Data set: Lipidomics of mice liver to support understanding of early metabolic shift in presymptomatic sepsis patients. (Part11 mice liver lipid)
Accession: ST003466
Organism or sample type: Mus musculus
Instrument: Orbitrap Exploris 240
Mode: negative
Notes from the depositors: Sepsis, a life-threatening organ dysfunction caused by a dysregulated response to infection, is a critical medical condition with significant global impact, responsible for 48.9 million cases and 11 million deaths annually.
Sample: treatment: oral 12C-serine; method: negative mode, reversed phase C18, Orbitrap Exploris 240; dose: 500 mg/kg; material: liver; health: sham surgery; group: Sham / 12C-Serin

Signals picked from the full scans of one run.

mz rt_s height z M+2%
1139.154 661 1.1e5 1 98
775.547 662 2.2e5 - -
221.842 663 3.7e5 - -
882.619 663 1.1e5 - -
255.822 663 1.4e5 - -
790.596 665 1.8e5 1 15
1027.161 668 4.0e5 - -
1026.162 668 3.8e5 - -
1029.159 668 1.3e5 1 24
1025.162 670 3.8e5 - -
1028.161 671 2.4e5 - -
844.607 673 1.5e5 1 14
804.553 673 1.3e5 1 16
868.607 674 3.5e5 1 17
776.559 679 1.1e5 1 16
986.048 683 1.8e5 1 -
743.139 684 4.8e5 1 58
988.046 684 2.4e5 1 57
949.157 684 1.3e5 1 78
977.153 684 5.3e5 1 75
996.077 685 9.5e4 1 -
469.781 694 2.2e5 - -
802.338 694 2.0e5 1 40
352.854 694 1.8e5 - -
800.340 694 1.7e5 1 -
810.369 694 1.0e5 1 77
780.554 696 4.0e5 1 15
844.606 702 4.3e5 1 17
793.558 702 1.4e5 - -
792.554 704 2.9e5 - -
1027.161 705 2.7e5 1 37
1025.161 705 2.7e5 - -
1026.162 707 2.8e5 - -
836.541 707 1.3e5 1 16
225.897 708 1.1e5 - -
750.544 714 5.5e5 1 15
882.622 714 1.5e5 1 19
906.622 720 1.9e5 1 20
804.631 720 1.0e5 - -
829.644 722 3.5e5 1 17
803.628 723 1.9e5 - -
1082.187 723 1.0e5 - -
1127.169 724 2.1e5 1 -
1080.191 724 1.5e5 - -
780.554 724 5.5e5 1 14
776.560 724 1.0e5 1 -
1003.170 725 1.7e5 1 44
1001.171 725 1.4e5 1 -
965.195 725 1.4e5 1 90
893.155 725 1.1e5 - -
1011.200 726 4.2e5 1 85
1129.169 726 1.9e5 1 38
1081.187 726 1.7e5 - -
1079.188 726 1.6e5 - -
1028.186 726 1.5e5 1 93
806.591 728 3.1e5 1 16
1025.162 732 3.4e5 1 98
352.854 734 1.3e5 - -
248.900 747 1.4e5 - -
856.661 749 2.0e5 - -
1007.235 750 1.8e5 1 86
1039.229 750 3.7e5 1 -
502.859 751 1.5e5 - -
1141.135 751 1.3e5 - -
1010.234 752 1.0e5 - -
1044.127 752 4.4e5 1 -
855.659 752 3.7e5 - -
900.594 752 3.2e5 1 15
1054.157 752 2.7e5 1 105
1036.096 752 2.3e5 1 84
1026.165 752 2.1e5 1 -
1034.096 752 1.4e5 1 -
776.340 752 1.3e5 1 106
1143.131 752 1.3e5 - -
777.474 752 8.9e4 1 -
1046.124 753 6.6e5 1 56
962.564 753 1.5e5 1 -
1030.551 753 1.1e5 1 -
822.578 753 9.9e4 - -
829.643 754 1.4e5 1 -
968.580 754 8.9e4 - -
1142.134 754 1.2e5 - -
434.872 755 1.5e5 - -
570.846 756 1.6e5 - -
1051.173 758 1.4e5 1 90
1079.187 763 5.7e5 1 -
1003.170 763 5.5e5 1 -
1014.199 763 4.5e5 1 -
1085.163 763 2.1e5 - -
1006.168 763 1.3e5 1 56
1001.172 764 4.8e5 1 -
638.834 765 1.2e5 - -
1024.177 765 1.2e5 - -
235.926 766 6.9e5 - -
1102.087 766 6.5e5 1 48
239.949 766 6.0e5 - -
1100.089 766 5.7e5 1 -
215.868 766 4.6e5 - -
225.897 766 4.5e5 - -
205.840 766 3.9e5 - -
207.837 766 3.6e5 - -
1092.058 766 3.3e5 1 68
217.866 766 3.2e5 - -
229.920 766 3.0e5 - -
1110.118 766 2.7e5 1 96
231.932 766 2.4e5 - -
1090.060 766 2.3e5 1 -
241.946 766 2.1e5 - -
231.918 766 2.0e5 - -
227.894 766 1.7e5 - -
229.874 766 1.7e5 - -
313.968 766 1.5e5 - -
209.834 766 1.5e5 - -
361.889 766 1.4e5 - -
257.819 766 1.4e5 - -
303.939 766 1.2e5 - -
239.903 766 1.0e5 - -
365.884 766 1.0e5 - -
307.936 766 9.9e4 - -
271.921 766 9.4e4 - -
512.166 766 8.9e4 - -
794.570 768 3.2e5 1 13
288.936 768 3.0e5 - -
818.570 775 1.3e5 1 18
610.542 776 1.5e5 - -
882.622 777 4.0e5 - -
883.625 780 2.3e5 - -
1100.089 781 2.7e5 1 95
1057.090 781 1.1e5 1 -
1127.171 781 1.0e5 1 -
1037.194 783 1.1e5 1 87
1066.135 783 1.0e5 1 -
1088.158 784 1.7e5 1 80
1024.178 784 1.5e5 - -
806.104 784 9.3e4 1 -
762.369 785 2.6e5 1 -
879.141 785 2.2e5 - -
1007.167 785 1.0e5 - -
752.341 785 5.8e5 1 98
970.191 785 3.7e5 - -
297.153 785 1.3e5 - -
775.347 785 1.2e5 - -
1185.732 785 1.0e5 - -
777.345 785 1.0e5 1 -
672.486 785 1.0e5 - -
325.184 786 3.7e5 - -
749.499 786 3.4e5 1 -
311.169 786 3.2e5 1 -
756.336 786 2.0e5 1 -
680.515 786 1.9e5 - -
698.502 786 1.3e5 1 -
498.847 786 9.8e4 - -
1116.210 787 5.2e5 - -
753.473 787 5.2e5 1 14
1118.210 787 4.0e5 1 27
764.367 787 1.7e5 1 -
797.481 787 1.4e5 - -
1152.189 787 1.4e5 - -
1233.196 787 1.2e5 - -
1180.205 787 1.1e5 1 -
494.106 787 1.0e5 - -
607.328 787 2.2e5 1 -
492.109 787 1.5e5 - -
1235.149 787 1.3e5 1 -
671.485 787 1.2e5 - -
232.915 787 1.2e5 - -
259.934 787 1.1e5 - -
1151.189 787 1.1e5 - -
803.455 787 9.9e4 - -
212.911 787 9.4e4 - -
683.172 788 1.7e5 - -
1291.170 788 1.5e5 - -
492.361 788 9.7e4 - -
316.948 788 1.7e5 - -
576.863 788 1.5e5 - -
1178.128 789 5.8e5 1 -
1199.187 789 5.2e5 - -
440.889 789 3.8e5 - -
339.200 789 2.4e5 - -
1220.216 790 3.9e5 - -
1213.253 790 3.9e5 1 57
1114.249 790 2.4e5 - -
227.496 790 2.2e5 - -
424.911 790 1.8e5 - -
1064.137 790 4.7e5 1 -
826.642 790 4.4e5 - -
1240.139 790 3.2e5 - -
935.111 790 3.1e5 - -
1212.260 790 2.8e5 - -
994.597 790 2.4e5 - -
800.624 790 2.3e5 - -
1242.134 790 2.2e5 - -
981.118 790 2.2e5 - -
812.541 790 1.9e5 - -
926.610 791 6.0e5 1 -
1200.186 791 5.1e5 - -
372.901 791 2.9e5 - -
226.966 791 2.7e5 - -
1143.235 791 2.7e5 - -
1133.250 791 2.6e5 - -
884.638 791 2.6e5 - -
343.994 791 2.0e5 - -
1221.215 792 4.6e5 - -
1219.217 792 4.4e5 - -
1061.138 792 4.2e5 - -
936.111 792 3.6e5 - -
1238.142 792 2.3e5 - -
848.592 792 2.1e5 - -
1141.235 792 1.9e5 - -
1198.187 792 4.8e5 - -
921.150 792 3.5e5 - -
954.123 792 2.8e5 - -
1086.219 793 4.9e5 1 64
662.573 793 4.7e5 1 -
1085.220 793 4.3e5 - -
707.528 793 4.2e5 - -
1185.735 794 2.9e5 1 -
652.543 794 2.1e5 - -
679.562 794 1.3e5 - -
991.204 794 3.4e5 1 89
779.489 794 2.7e5 - -
377.273 794 2.3e5 - -
421.226 794 1.0e5 - -
1088.136 796 3.3e5 - -
843.659 796 7.0e5 1 18
493.242 796 6.9e5 1 -
862.557 796 5.0e5 1 14
299.002 796 4.0e5 - -
911.646 796 1.8e5 - -
924.528 796 1.5e5 - -
992.514 796 1.3e5 - -
608.330 796 1.3e5 - -
1221.193 796 1.1e5 1 -
221.842 796 1.1e5 - -
778.575 796 9.7e4 - -
1203.125 796 9.1e4 - -
1162.218 797 4.8e5 1 61
1161.219 797 4.0e5 - -
820.584 797 3.9e5 1 -
1290.172 797 3.0e5 - -
1212.157 797 2.0e5 1 88
930.545 797 1.9e5 1 -
852.528 797 1.5e5 - -
1224.183 797 1.3e5 - -
817.644 798 4.2e5 1 21
1083.183 798 4.1e5 - -
949.163 798 2.1e5 1 75
852.656 798 1.3e5 1 -
1031.190 798 4.3e5 1 -
341.049 798 2.7e5 - -
1293.161 798 2.3e5 - -
1039.204 798 1.2e5 - -
321.904 798 9.8e4 - -
306.937 798 9.8e4 - -
607.328 800 2.8e5 - -
688.588 800 2.2e5 1 -
678.559 800 2.1e5 1 -
346.018 800 2.1e5 - -
565.281 800 1.3e5 - -
252.996 800 1.3e5 - -
1237.152 800 1.3e5 - -
797.585 800 9.7e4 - -
1099.196 801 9.5e4 - -
609.557 801 3.8e5 1 -
626.548 801 1.6e5 - -
259.934 801 1.6e5 - -
235.926 801 1.5e5 - -
599.529 801 1.5e5 - -
219.845 801 1.3e5 - -
846.621 802 2.4e5 1 -
770.570 803 5.6e5 1 -
1120.208 803 4.7e5 - -
1163.217 803 2.9e5 1 -
1161.217 803 2.7e5 - -
1097.159 803 2.0e5 1 105
430.860 803 1.6e5 - -
238.932 803 1.5e5 - -
384.935 803 1.4e5 - -
1125.050 803 1.2e5 - -
207.976 803 1.1e5 - -
1232.199 803 6.5e5 1 50
935.111 803 6.4e5 1 81
1162.053 803 4.3e5 1 38
1160.056 803 3.3e5 1 -
316.948 803 3.0e5 - -
953.124 803 2.9e5 1 60
884.638 803 2.4e5 1 -
1157.180 803 2.0e5 - -
1236.159 803 2.0e5 - -
1239.168 803 1.4e5 - -
294.953 803 1.4e5 - -
1159.169 803 1.3e5 - -
543.224 803 1.3e5 - -
838.556 803 1.0e5 - -
1084.149 804 5.6e5 - -
778.575 804 5.3e5 1 -
1180.202 804 4.0e5 1 37
1291.169 804 3.5e5 1 -
1235.171 804 2.6e5 - -
843.659 804 2.5e5 - -
1174.196 804 2.3e5 - -
576.863 804 2.3e5 - -
1240.169 804 1.8e5 1 -
1115.140 804 1.3e5 - -
570.846 804 1.3e5 - -
374.906 804 1.1e5 - -
634.822 804 9.3e4 - -
802.575 805 4.1e5 1 -
1211.154 805 2.0e5 - -
1294.157 805 1.8e5 - -
1222.186 805 1.3e5 - -
866.627 805 8.9e4 - -
1019.222 805 4.9e5 - -
705.578 805 9.0e4 - -
644.850 806 1.5e5 - -
997.260 807 1.4e5 - -
692.340 807 1.9e5 - -
395.908 808 1.1e5 - -
1091.060 809 2.4e5 - -
650.573 809 2.0e5 - -
650.867 809 1.5e5 - -
504.864 809 1.4e5 - -
1055.165 809 1.2e5 1 -
1002.104 809 1.1e5 - -
1152.190 809 6.2e5 - -
880.142 809 6.0e5 1 -
1155.185 809 5.4e5 - -
1038.197 809 5.2e5 1 44
1100.090 809 5.1e5 1 -
1037.197 809 4.7e5 - -
1185.180 809 3.7e5 1 84
1092.058 809 3.3e5 1 55
1125.178 809 2.7e5 1 84
1215.152 809 2.2e5 1 -
1110.118 809 2.1e5 - -
300.902 809 2.0e5 - -
1090.058 809 2.0e5 - -
1102.171 809 1.7e5 1 -
582.880 809 1.6e5 - -
232.915 809 1.6e5 - -
572.851 809 1.4e5 - -
297.153 809 1.3e5 - -
640.543 809 1.2e5 - -
1054.169 809 1.1e5 - -
1132.145 809 9.2e4 - -
566.835 810 1.1e5 - -
1268.225 811 1.3e5 - -
452.923 811 1.2e5 - -
520.910 811 1.1e5 - -
306.919 811 1.7e5 - -
868.642 811 1.5e5 - -
362.941 811 1.3e5 - -
1265.228 811 1.2e5 1 -
327.921 811 1.1e5 - -
964.212 812 5.0e5 - -
514.893 812 2.8e5 - -
833.190 812 2.7e5 - -
746.137 812 2.1e5 1 -
1111.119 813 1.5e5 - -
1159.168 813 1.2e5 - -
1128.176 814 2.7e5 - -
1008.166 814 2.5e5 - -
950.164 814 1.9e5 - -
921.150 815 3.2e5 1 -
1256.146 815 5.2e5 - -
778.575 815 4.9e5 - -
1073.166 815 3.3e5 - -
1071.167 815 3.0e5 1 -
1061.638 816 4.3e5 1 -
1289.171 816 3.8e5 - -
1129.624 816 2.0e5 - -
935.113 816 1.9e5 - -
987.633 816 6.8e5 1 -
203.074 816 5.2e5 - -
983.618 816 4.3e5 1 -
1055.619 816 4.1e5 1 -
878.213 816 4.0e5 - -
874.664 816 3.7e5 1 -
1286.281 816 3.6e5 1 107
1123.607 816 3.1e5 - -
1293.238 816 3.0e5 1 -
227.496 816 2.8e5 - -
909.637 816 2.7e5 - -
877.211 816 2.5e5 - -
1252.150 816 2.4e5 - -
1051.605 816 2.2e5 - -
1272.206 817 4.6e5 1 97
201.071 817 4.5e5 - -
915.632 817 4.0e5 1 64
1186.270 817 2.5e5 1 -
973.647 817 2.2e5 - -
861.184 818 4.6e5 1 70
639.127 818 1.9e5 - -
492.362 818 1.5e5 - -
1263.178 818 6.7e5 1 87
593.122 818 6.7e5 - -
1099.195 818 5.4e5 1 54
1262.179 818 5.2e5 - -
1255.146 818 4.7e5 - -
967.633 818 4.6e5 1 -
